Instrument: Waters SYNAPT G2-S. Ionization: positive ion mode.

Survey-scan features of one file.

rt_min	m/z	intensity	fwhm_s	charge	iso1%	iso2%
18.47	1054.232	7.0e2	4	-	-	-
18.47	876.222	5.2e2	19	-	-	-
18.47	836.198	7.2e2	16	-	-	-
18.47	751.200	4.6e2	3	1	42	-
18.47	340.036	4.7e2	4	-	-	-
18.47	949.227	4.5e2	5	-	-	-
18.47	355.059	3.8e2	4	-	-	-
18.48	1171.285	7.7e2	2	-	-	-
18.48	152.115	4.6e2	2	-	-	-
18.48	539.142	3.8e2	3	-	-	-
18.50	949.252	4.0e2	3	-	-	-
18.50	515.522	6.0e2	4	1	41	-
18.50	136.008	4.1e2	3	-	-	-
18.50	503.030	6.2e2	9	-	-	-
18.50	393.036	4.5e2	16	-	-	-
18.51	761.194	8.6e2	2	-	-	-
18.52	324.184	4.1e2	8	-	-	-
18.52	1132.253	6.4e2	4	-	-	-
18.52	258.271	4.2e2	8	-	-	-
18.53	1057.231	4.8e2	9	-	-	-
18.53	614.158	4.7e2	3	-	-	-
18.53	450.030	5.2e2	5	-	-	-
18.53	281.042	4.1e2	1	-	-	-
18.53	951.230	5.0e2	3	-	-	-
18.54	161.047	5.6e2	6	-	-	-
18.55	876.237	4.2e2	3	-	-	-
18.55	711.035	4.1e2	7	-	-	-
18.56	178.053	5.1e2	2	-	-	-
18.57	874.239	5.0e2	5	-	-	-
18.57	1128.276	4.7e2	4	-	-	-
18.57	951.243	4.1e2	6	-	-	-
18.58	910.212	5.9e2	6	-	-	-
18.58	230.241	4.1e2	3	-	-	-
18.58	876.221	5.7e2	3	-	-	-
18.62	688.177	6.2e2	3	-	-	-
18.62	113.004	7.3e2	3	-	-	-
18.62	104.999	4.3e2	15	-	-	-
18.62	876.225	7.6e2	1	-	-	-
18.62	249.069	5.0e2	19	-	-	-
18.62	801.208	4.2e2	6	-	-	-
18.63	1170.285	8.6e2	14	-	-	-
18.63	1021.245	7.4e2	3	-	-	-
18.63	391.039	4.9e2	7	-	-	-
18.67	487.486	5.4e2	3	-	-	-
18.67	450.025	3.7e2	7	-	-	-
18.67	1132.262	5.6e2	17	-	-	-
18.67	550.602	5.4e2	10	-	-	-
18.68	251.029	8.1e2	2	-	-	-
18.68	337.084	5.8e2	7	-	-	-
18.68	980.214	4.3e2	3	-	-	-
18.68	279.128	4.0e2	4	-	-	-
18.68	1058.246	7.1e2	2	-	-	-
18.68	1169.287	6.7e2	5	-	-	-
18.68	984.230	6.3e2	7	-	-	-
18.68	101.004	4.8e2	2	-	-	-
18.68	178.056	4.0e2	3	-	-	-
18.69	1131.247	5.6e2	4	-	-	-
18.69	281.041	5.1e2	3	-	-	-
18.69	658.032	3.9e2	2	-	-	-
18.69	875.232	8.6e2	3	-	-	-
18.69	605.039	5.6e2	3	-	-	-
18.69	242.276	4.4e2	2	-	-	-
18.70	688.177	4.6e2	4	-	-	-
18.70	835.184	3.9e2	3	-	-	-
18.70	236.053	3.8e2	3	-	-	-
18.71	799.218	4.4e2	3	-	-	-
18.72	133.030	7.0e2	3	-	-	-
18.75	614.158	4.6e2	5	-	-	-
18.75	910.204	4.3e2	4	-	-	-
18.75	605.031	3.8e2	2	-	-	-
18.77	495.043	6.5e2	4	-	-	-
18.77	802.210	4.0e2	8	-	-	-
18.77	519.115	3.7e2	12	-	-	-
18.78	710.180	4.0e2	4	-	-	-
18.78	605.035	4.7e2	6	-	-	-
18.78	1021.275	3.7e2	5	-	-	-
18.78	1097.269	8.1e2	1	-	-	-
18.78	1172.273	5.0e2	6	-	-	-
18.79	614.152	6.4e2	7	-	-	-
18.79	1171.295	5.3e2	6	-	-	-
18.80	762.191	6.6e2	5	-	-	-
18.80	951.238	4.9e2	24	-	-	-
18.81	236.057	5.0e2	7	-	-	-
18.81	459.462	5.0e2	3	-	-	-
18.84	459.451	4.2e2	5	-	-	-
18.84	242.278	4.1e2	6	-	-	-
18.86	1097.262	6.6e2	7	-	-	-
18.86	688.174	6.1e2	7	-	-	-
18.86	1096.260	5.9e2	1	-	-	-
18.86	713.033	4.2e2	18	-	-	-
18.87	1024.255	8.3e2	2	1	53	-
18.87	1021.245	8.2e2	3	-	-	-
18.87	1169.288	6.8e2	8	-	-	-
18.87	442.042	5.4e2	4	-	-	-
18.87	1131.247	4.8e2	7	-	-	-
18.87	877.230	4.7e2	4	-	-	-
18.87	614.161	4.3e2	5	-	-	-
18.90	1170.276	4.8e2	2	-	-	-
18.90	393.036	3.9e2	11	-	-	-
18.91	1192.036	4.1e2	5	-	-	-
18.91	689.166	3.7e2	15	-	-	-
18.91	503.029	6.5e2	8	-	-	-
18.94	1025.251	3.9e2	5	-	-	-
18.95	1170.286	6.3e2	3	-	-	-
18.95	281.041	5.1e2	2	-	-	-
18.95	835.190	7.4e2	3	-	-	-
18.95	876.225	6.9e2	4	-	-	-
18.95	836.199	6.7e2	15	-	-	-
18.95	800.210	5.5e2	2	-	-	-
18.96	338.037	5.9e2	5	-	-	-
18.96	1130.244	5.1e2	4	-	-	-
18.96	950.229	4.2e2	3	-	-	-
18.97	133.029	5.5e2	5	-	-	-
18.97	614.158	5.0e2	3	-	-	-
18.98	1128.275	5.2e2	2	-	-	-
18.99	178.055	4.1e2	17	-	-	-
19.00	688.174	4.7e2	2	-	-	-
19.00	262.054	3.7e2	9	-	-	-
19.00	1022.261	8.3e2	7	1	88	-
19.04	1023.267	5.0e2	5	-	-	-
19.04	605.037	4.3e2	8	-	-	-
19.04	450.029	3.9e2	4	-	-	-
19.04	1024.250	7.2e2	17	-	-	-
19.04	212.089	4.7e2	5	-	-	-
19.04	910.205	4.5e2	5	-	-	-
19.04	1132.256	4.3e2	14	-	-	-
19.09	1024.263	5.0e2	6	-	-	-
19.13	1058.249	6.3e2	2	-	-	-
19.13	258.272	4.5e2	2	-	-	-
19.13	242.276	7.2e2	5	-	-	-
19.13	355.057	5.8e2	11	-	-	-
19.13	1172.282	5.5e2	3	-	-	-
19.15	1098.266	6.6e2	5	-	-	-
19.15	876.230	6.0e2	7	-	-	-
19.15	1055.227	3.9e2	4	-	-	-
19.16	614.152	6.5e2	13	-	-	-
19.17	337.082	7.1e2	1	-	-	-
19.20	873.212	6.4e2	3	-	-	-
19.20	230.241	5.3e2	6	-	-	-
19.20	1170.287	8.6e2	14	-	-	-
19.20	337.083	5.2e2	2	-	-	-
19.20	115.019	8.1e2	18	-	-	-
19.20	550.603	6.2e2	9	-	-	-
19.20	1173.283	4.6e2	3	-	-	-
19.20	1025.250	4.2e2	10	-	-	-
19.21	763.183	4.6e2	7	-	-	-
19.21	326.366	4.0e2	4	-	-	-
19.21	393.035	6.4e2	1	-	-	-
19.21	1021.238	5.7e2	6	-	-	-
19.22	355.059	5.8e2	4	-	-	-
19.22	800.210	6.7e2	10	1	64	-
19.22	1099.267	6.0e2	11	-	-	-
19.22	487.481	4.4e2	2	-	-	-
19.22	347.169	3.7e2	11	-	-	-
19.23	429.072	4.6e2	2	-	-	-
19.24	715.030	5.5e2	7	-	-	-
19.24	1172.277	4.9e2	5	-	-	-
19.24	519.116	4.7e2	4	-	-	-
19.24	182.186	4.4e2	10	-	-	-
19.24	503.035	4.1e2	5	-	-	-
19.28	212.090	4.0e2	8	-	-	-
19.31	1169.299	4.0e2	5	-	-	-
19.31	1057.230	4.8e2	2	-	-	-
19.31	1057.259	3.8e2	6	-	-	-
19.32	81.070	4.8e2	2	-	-	-
19.33	1058.254	5.3e2	2	-	-	-
19.33	236.054	4.9e2	16	-	-	-
19.33	1022.266	8.6e2	4	-	-	-
19.33	876.224	8.7e2	10	-	-	-
19.34	337.082	5.6e2	7	-	-	-
19.34	1132.259	4.8e2	9	1	40	-
19.34	713.032	4.7e2	15	-	-	-
19.34	1169.286	6.5e2	20	-	-	-
19.34	801.207	6.3e2	2	-	-	-
19.34	763.184	4.0e2	9	-	-	-
19.34	1059.240	3.9e2	14	-	-	-
19.34	951.244	5.7e2	3	-	-	-
19.37	1096.284	6.8e2	3	-	-	-
19.37	539.139	3.9e2	6	-	-	-
19.38	607.033	4.3e2	11	-	-	-
19.39	909.222	8.0e2	2	-	-	-
19.39	391.038	6.7e2	3	-	-	-
19.40	258.271	5.2e2	9	-	-	-
19.40	503.035	4.7e2	4	-	-	-
19.40	951.232	4.0e2	2	-	-	-
19.41	614.158	5.5e2	5	-	-	-
19.41	1172.285	7.3e2	11	-	-	-
19.42	1170.300	4.4e2	5	-	-	-
19.44	338.038	3.9e2	26	-	-	-
19.46	362.355	4.8e2	5	-	-	-
19.46	340.034	4.4e2	4	-	-	-
19.47	876.219	7.2e2	4	-	-	-
19.48	1025.254	4.4e2	11	-	-	-
19.48	689.172	4.1e2	3	-	-	-
19.48	1098.276	7.6e2	3	-	-	-
19.49	836.205	5.5e2	2	-	-	-
19.49	710.177	4.2e2	11	-	-	-
19.49	263.097	7.6e2	16	-	-	-
19.49	762.177	7.6e2	7	-	-	-
19.49	337.086	6.3e2	7	-	-	-
19.49	949.227	5.9e2	4	-	-	-
19.49	1095.284	5.2e2	2	-	-	-
19.49	262.054	5.1e2	8	-	-	-
19.50	152.116	4.3e2	2	-	-	-
19.51	1024.259	8.3e2	4	-	-	-
19.51	1058.242	7.0e2	7	-	-	-
19.51	1171.273	4.3e2	1	-	-	-
19.51	219.008	4.3e2	15	-	-	-
19.51	236.056	6.2e2	6	-	-	-
19.56	1129.274	8.5e2	5	-	-	-
19.56	688.179	4.0e2	12	-	-	-
19.57	711.037	4.3e2	8	-	-	-
19.57	1025.257	4.2e2	8	-	-	-
19.57	212.089	3.8e2	7	-	-	-
19.57	876.223	7.0e2	14	-	-	-
19.57	1098.281	6.2e2	4	-	-	-
19.57	951.237	5.4e2	3	1	48	-
19.57	605.037	5.0e2	14	-	-	-
19.57	450.030	4.5e2	8	-	-	-
19.57	178.056	3.8e2	7	-	-	-
19.57	715.030	4.2e2	10	-	-	-
19.57	279.128	4.0e2	9	-	-	-
19.57	1173.286	3.8e2	9	-	-	-
19.59	337.083	6.2e2	6	-	-	-
19.59	539.143	5.1e2	4	-	-	-
19.59	1171.294	8.0e2	3	-	-	-
19.59	763.186	3.7e2	7	-	-	-
19.63	1099.272	4.5e2	17	-	-	-
19.63	983.215	3.9e2	6	-	-	-
19.64	762.174	6.0e2	10	-	-	-
19.64	1172.277	4.9e2	3	-	-	-
19.64	1130.281	4.6e2	6	-	-	-
19.64	877.219	4.0e2	9	-	-	-
19.71	487.483	4.1e2	4	-	-	-
19.71	1131.262	8.7e2	14	1	57	-
19.71	338.038	4.2e2	6	-	-	-
19.71	983.246	4.1e2	3	-	-	-
19.71	281.041	4.6e2	10	-	-	-
19.71	340.035	3.8e2	4	-	-	-
19.71	230.241	3.8e2	4	-	-	-
19.72	614.153	7.9e2	35	1	30	-
19.72	391.039	4.9e2	22	-	-	-
19.72	554.033	3.8e2	10	-	-	-
19.72	487.487	7.4e2	5	-	-	-
19.72	550.610	4.0e2	2	-	-	-
19.73	801.215	4.6e2	13	-	-	-
19.73	1098.272	7.3e2	12	1	75	-
19.73	713.032	5.0e2	6	1	54	-
19.73	1170.297	6.0e2	6	-	-	-
19.73	1172.291	5.8e2	4	-	-	-
19.74	115.020	7.4e2	8	-	-	-
19.74	614.145	5.4e2	5	-	-	-
19.75	877.229	5.0e2	5	-	-	-
19.82	1169.298	5.1e2	7	-	-	-
19.84	762.178	8.0e2	4	-	-	-
19.84	551.607	3.8e2	40	-	-	-
19.88	1133.271	3.8e2	3	-	-	-
19.88	119.014	6.4e2	8	-	-	-
19.89	751.202	4.0e2	10	-	-	-
19.89	503.030	7.5e2	3	-	-	-
19.89	337.083	6.4e2	3	-	-	-
19.89	800.211	6.0e2	11	-	-	-
19.89	1194.038	4.2e2	10	-	-	-
19.90	242.277	5.8e2	13	-	-	-
19.90	240.224	4.0e2	11	-	-	-
19.90	1173.285	4.7e2	16	-	-	-
19.91	1172.282	6.9e2	11	-	-	-
19.93	951.240	5.8e2	16	-	-	-
19.94	337.085	5.5e2	10	-	-	-
19.94	1196.023	3.9e2	1	-	-	-
19.95	1024.247	6.5e2	5	-	-	-
19.95	605.037	5.7e2	20	-	-	-
19.95	1131.257	7.6e2	16	-	-	-
19.95	337.079	5.6e2	5	-	-	-
19.98	1171.299	4.7e2	13	-	-	-
19.98	751.197	4.7e2	17	-	-	-
20.05	539.141	5.0e2	13	-	-	-
20.05	713.039	4.3e2	5	-	-	-
20.06	152.115	5.1e2	5	-	-	-
20.07	1170.297	8.6e2	4	-	-	-
20.07	450.029	4.8e2	15	-	-	-
20.07	1170.286	8.7e2	19	-	-	-
20.07	487.491	4.8e2	2	-	-	-
20.07	662.033	4.5e2	3	-	-	-
20.07	281.042	3.9e2	21	-	-	-
20.07	1058.234	3.8e2	10	-	-	-
20.07	715.030	3.8e2	15	-	-	-
20.09	763.188	3.9e2	3	-	-	-
20.09	442.042	5.3e2	27	-	-	-
20.09	337.091	4.1e2	2	-	-	-
20.10	1169.296	6.3e2	3	-	-	-
20.10	237.051	4.0e2	6	-	-	-
20.10	258.272	3.7e2	10	-	-	-
20.11	836.201	7.1e2	14	-	-	-
20.11	1132.266	6.2e2	3	-	-	-
20.11	1132.259	7.3e2	7	-	-	-
20.11	519.117	3.9e2	14	-	-	-
20.11	1098.258	3.8e2	3	-	-	-
20.12	1097.280	8.7e2	5	-	-	-
20.12	1172.282	7.8e2	3	-	-	-
20.12	799.219	6.6e2	4	-	-	-
20.12	801.208	5.1e2	19	-	-	-
20.12	689.166	5.1e2	10	-	-	-
20.12	355.059	6.4e2	4	-	-	-
20.12	337.080	3.8e2	5	-	-	-
20.15	983.241	6.6e2	5	-	-	-
20.15	93.000	4.5e2	28	-	-	-
20.16	874.238	7.9e2	8	-	-	-
20.17	1024.263	7.7e2	2	-	-	-
20.18	751.204	4.8e2	2	-	-	-
20.18	1192.029	4.7e2	4	-	-	-
20.18	393.036	4.5e2	20	-	-	-
20.18	503.034	4.2e2	4	-	-	-
20.18	1171.284	8.6e2	4	1	62	-
20.18	713.033	5.4e2	4	-	-	-
20.18	1131.245	3.8e2	5	-	-	-
20.18	215.250	3.7e2	9	-	-	-
20.19	1023.275	5.6e2	4	-	-	-
20.19	799.220	5.5e2	3	-	-	-
20.21	711.038	3.8e2	4	-	-	-
20.22	349.100	6.3e2	11	-	-	-
20.22	503.030	5.8e2	6	-	-	-
20.23	236.056	8.4e2	28	-	-	-
20.23	984.229	8.3e2	42	1	21	-
20.23	607.034	4.8e2	6	-	-	-
20.23	1025.259	4.1e2	15	-	-	-
20.23	495.040	4.5e2	8	-	-	-
20.23	658.040	4.3e2	3	-	-	-
20.23	554.033	4.0e2	10	-	-	-
20.26	614.156	6.9e2	7	-	-	-
20.26	876.228	6.8e2	3	1	56	30
20.27	1058.242	7.8e2	22	-	-	-
20.27	337.084	6.3e2	21	-	-	-
20.27	279.127	4.0e2	16	-	-	-
20.29	338.035	6.1e2	6	-	-	-
20.29	1169.296	5.5e2	5	-	-	-
20.32	983.241	6.0e2	5	-	-	-
20.35	1056.258	8.1e2	5	-	-	-
20.35	1024.266	5.9e2	5	-	-	-
20.35	710.172	5.9e2	10	1	31	-
20.35	487.490	5.3e2	7	-	-	-
20.36	1099.270	6.1e2	4	-	-	-
20.36	362.357	4.9e2	6	-	-	-
20.36	176.069	3.8e2	7	-	-	-
20.36	258.270	4.6e2	7	-	-	-
20.38	551.611	4.0e2	3	-	-	-
20.39	338.038	4.9e2	8	-	-	-
20.39	281.042	4.7e2	6	-	-	-
20.39	984.236	6.3e2	2	-	-	-
20.40	391.038	5.9e2	4	-	-	-
20.40	951.248	4.6e2	4	-	-	-
20.40	519.965	4.1e2	18	-	-	-
20.41	395.032	4.1e2	17	-	-	-
20.41	1196.031	3.7e2	8	-	-	-
20.41	539.141	5.6e2	12	-	-	-
20.41	230.242	5.1e2	3	-	-	-
20.41	910.204	4.8e2	2	-	-	-
20.42	1173.273	4.3e2	9	-	-	-
20.43	951.237	7.4e2	7	-	-	-
20.43	242.276	6.1e2	12	-	-	-
20.43	711.035	4.3e2	6	-	-	-
20.44	393.035	5.1e2	3	-	-	-
20.44	763.183	4.2e2	9	-	-	-
20.45	713.037	5.3e2	2	-	-	-
20.45	1095.257	4.4e2	2	-	-	-
20.45	877.227	4.2e2	14	1	43	-
20.45	119.014	7.9e2	5	-	-	-
20.45	1172.288	6.1e2	6	-	-	-
20.45	133.029	6.0e2	5	-	-	-
20.45	837.198	4.0e2	9	-	-	-
20.46	1058.247	7.6e2	13	-	-	-
20.56	415.021	4.0e2	8	-	-	-
20.56	487.483	4.4e2	3	-	-	-
20.57	355.056	5.7e2	13	-	-	-
20.57	762.175	7.2e2	1	-	-	-
20.57	607.032	4.1e2	5	-	-	-
20.57	347.171	4.1e2	3	-	-	-
20.57	262.054	5.4e2	3	-	-	-
20.57	1171.303	4.2e2	2	-	-	-
20.58	801.211	6.8e2	4	-	-	-
20.58	113.004	4.7e2	17	-	-	-
20.59	751.202	4.9e2	11	-	-	-
20.60	487.488	7.0e2	11	-	-	-
20.60	337.081	4.2e2	2	-	-	-
20.60	1099.266	3.9e2	11	-	-	-
20.60	349.100	6.8e2	3	-	-	-
20.60	448.029	5.5e2	3	-	-	-
20.60	689.166	3.8e2	16	-	-	-
20.60	952.243	5.0e2	3	-	-	-
20.60	951.247	4.6e2	5	-	-	-
20.60	252.030	4.0e2	6	-	-	-
20.61	279.084	3.9e2	19	-	-	-
20.61	985.228	4.3e2	13	-	-	-
20.61	1131.247	4.1e2	5	-	-	-
20.67	1169.286	8.7e2	17	-	-	-
20.67	950.228	6.2e2	8	-	-	-
20.68	337.083	6.1e2	8	-	-	-
20.68	551.608	4.6e2	5	-	-	-
20.68	161.047	4.4e2	7	-	-	-
20.68	1128.278	5.8e2	8	-	-	-
